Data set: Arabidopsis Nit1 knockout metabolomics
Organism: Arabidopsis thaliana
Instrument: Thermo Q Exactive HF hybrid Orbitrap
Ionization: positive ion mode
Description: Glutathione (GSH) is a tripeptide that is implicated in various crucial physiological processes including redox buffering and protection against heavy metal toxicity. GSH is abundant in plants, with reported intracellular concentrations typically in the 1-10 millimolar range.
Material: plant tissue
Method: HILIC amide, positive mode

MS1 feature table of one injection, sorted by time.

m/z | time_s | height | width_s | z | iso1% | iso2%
274.1289 | 135 | 1.4e6 | 5 | 1 | 14 | -
197.0923 | 135 | 9.6e5 | 4 | - | - | -
227.1280 | 136 | 1.1e6 | 7 | - | - | -
173.0712 | 138 | 5.6e6 | 4 | - | - | -
282.1551 | 138 | 2.4e6 | 7 | 1 | 13 | -
387.1292 | 138 | 1.2e6 | 7 | 1 | 18 | -
439.2232 | 138 | 1.6e6 | 3 | 1 | 25 | -
158.1177 | 138 | 1.5e6 | 3 | - | - | -
189.0760 | 138 | 1.4e6 | 5 | - | - | -
431.3928 | 139 | 7.8e6 | 4 | 1 | 25 | 4
91.0544 | 139 | 2.5e6 | 5 | - | - | -
239.1280 | 139 | 1.3e6 | 5 | 1 | 14 | -
309.0738 | 139 | 1.1e6 | 4 | 1 | 15 | -
274.2744 | 139 | 9.3e5 | 4 | - | - | -
188.1283 | 139 | 3.3e6 | 43 | - | - | -
223.1331 | 139 | 3.3e6 | 6 | 1 | 12 | -
418.2077 | 139 | 2.5e6 | 5 | 1 | 20 | -
186.0763 | 139 | 1.6e6 | 6 | - | - | -
371.1259 | 139 | 1.4e6 | 5 | 1 | 15 | -
117.0548 | 139 | 9.9e5 | 4 | - | - | -
102.1279 | 140 | 6.7e6 | 10 | - | - | -
243.0978 | 140 | 4.1e6 | 4 | 1 | 12 | -
99.0442 | 140 | 9.4e5 | 4 | - | - | -
130.1592 | 141 | 6.1e6 | 7 | 1 | 10 | -
374.1814 | 141 | 9.5e5 | 5 | 1 | 24 | -
122.0966 | 141 | 9.0e5 | 33 | - | - | -
225.1487 | 141 | 4.4e6 | 7 | - | - | -
116.1435 | 141 | 1.6e6 | 2 | - | - | -
362.1449 | 141 | 1.5e6 | 6 | - | - | -
183.0654 | 141 | 1.4e6 | 8 | - | - | -
205.1226 | 141 | 9.4e5 | 5 | - | - | -
121.0683 | 142 | 1.5e6 | 4 | - | - | -
170.0813 | 142 | 1.0e6 | 5 | - | - | -
207.1785 | 142 | 1.1e6 | 2 | - | - | -
283.1213 | 142 | 2.0e6 | 5 | 1 | 13 | -
251.0917 | 143 | 1.9e6 | 2 | - | - | -
118.0652 | 144 | 3.5e6 | 19 | - | - | -
189.0396 | 144 | 2.1e6 | 31 | 1 | 8 | -
535.1815 | 144 | 1.5e6 | 7 | 1 | 28 | -
176.0708 | 144 | 1.0e6 | 6 | - | - | -
142.1228 | 144 | 9.4e5 | 14 | - | - | -
170.1177 | 145 | 6.7e6 | 36 | - | - | -
242.0873 | 145 | 5.1e6 | 38 | - | - | -
184.0606 | 145 | 1.7e6 | 13 | 1 | 10 | -
316.1394 | 145 | 1.5e6 | 6 | - | - | -
240.0949 | 145 | 1.3e6 | 6 | - | - | -
188.0919 | 145 | 9.7e5 | 11 | - | - | -
368.0836 | 146 | 5.5e6 | 6 | - | - | -
116.0707 | 146 | 2.1e6 | 5 | - | - | -
266.1601 | 146 | 1.5e6 | 5 | 1 | 14 | -
388.2005 | 146 | 1.5e6 | 6 | 1 | 17 | -
149.1366 | 147 | 1.8e6 | 3 | - | - | -
147.0442 | 147 | 1.8e6 | 6 | - | - | -
310.0239 | 147 | 1.3e6 | 11 | - | - | -
283.1177 | 148 | 1.3e6 | 5 | - | - | -
346.0773 | 149 | 4.6e6 | 14 | 1 | 16 | -
257.1022 | 149 | 4.2e6 | 6 | 1 | 12 | -
271.1655 | 149 | 3.9e6 | 13 | 1 | 17 | -
118.0653 | 149 | 3.6e6 | 31 | 1 | 9 | -
120.0445 | 149 | 2.9e6 | 4 | - | - | -
116.0708 | 149 | 2.9e6 | 10 | - | - | -
144.1385 | 149 | 2.7e6 | 4 | 1 | 9 | -
254.1390 | 149 | 2.7e6 | 2 | - | - | -
328.0666 | 149 | 2.4e6 | 7 | 1 | 20 | -
155.0704 | 149 | 2.4e6 | 5 | 1 | 7 | -
221.1175 | 149 | 2.1e6 | 7 | 1 | 21 | -
464.2130 | 149 | 1.9e6 | 4 | 1 | 24 | -
138.0551 | 149 | 1.8e6 | 4 | - | - | -
161.0446 | 149 | 1.7e6 | 14 | - | - | -
137.0598 | 149 | 1.5e6 | 7 | - | - | -
92.0370 | 149 | 1.5e6 | 4 | - | - | -
532.2183 | 149 | 1.5e6 | 2 | - | - | -
322.1865 | 149 | 1.4e6 | 4 | - | - | -
136.0619 | 149 | 1.3e6 | 8 | - | - | -
105.0336 | 149 | 1.3e6 | 8 | - | - | -
109.0432 | 149 | 1.2e6 | 7 | - | - | -
431.3927 | 149 | 1.2e6 | 2 | - | - | -
326.2177 | 149 | 1.2e6 | 4 | - | - | -
225.0752 | 149 | 1.1e6 | 7 | - | - | -
160.0758 | 149 | 1.1e6 | 8 | - | - | -
441.1368 | 149 | 1.1e6 | 4 | - | - | -
457.1106 | 149 | 1.0e6 | 4 | - | - | -
164.0741 | 149 | 3.3e6 | 3 | - | - | -
101.0599 | 149 | 1.5e6 | 6 | - | - | -
113.0234 | 150 | 4.4e6 | 2 | - | - | -
85.0285 | 150 | 2.2e6 | 4 | - | - | -
95.0129 | 151 | 1.7e6 | 2 | - | - | -
153.1388 | 151 | 1.4e6 | 4 | - | - | -
145.0497 | 151 | 4.8e6 | 4 | - | - | -
88.0758 | 151 | 3.3e6 | 23 | - | - | -
100.0758 | 152 | 7.5e6 | 7 | - | - | -
257.0659 | 152 | 1.5e6 | 8 | 1 | 13 | -
403.3615 | 152 | 1.3e6 | 2 | 1 | 30 | -
123.0442 | 152 | 2.1e6 | 7 | - | - | -
313.0323 | 153 | 5.4e6 | 4 | 1 | 14 | 8
85.0285 | 153 | 4.8e6 | 6 | 1 | 5 | -
163.0603 | 153 | 2.6e6 | 5 | - | - | -
178.1341 | 153 | 1.8e6 | 3 | - | - | -
369.1911 | 153 | 1.0e6 | 7 | 1 | 22 | -
145.0497 | 153 | 5.5e6 | 3 | 1 | 6 | -
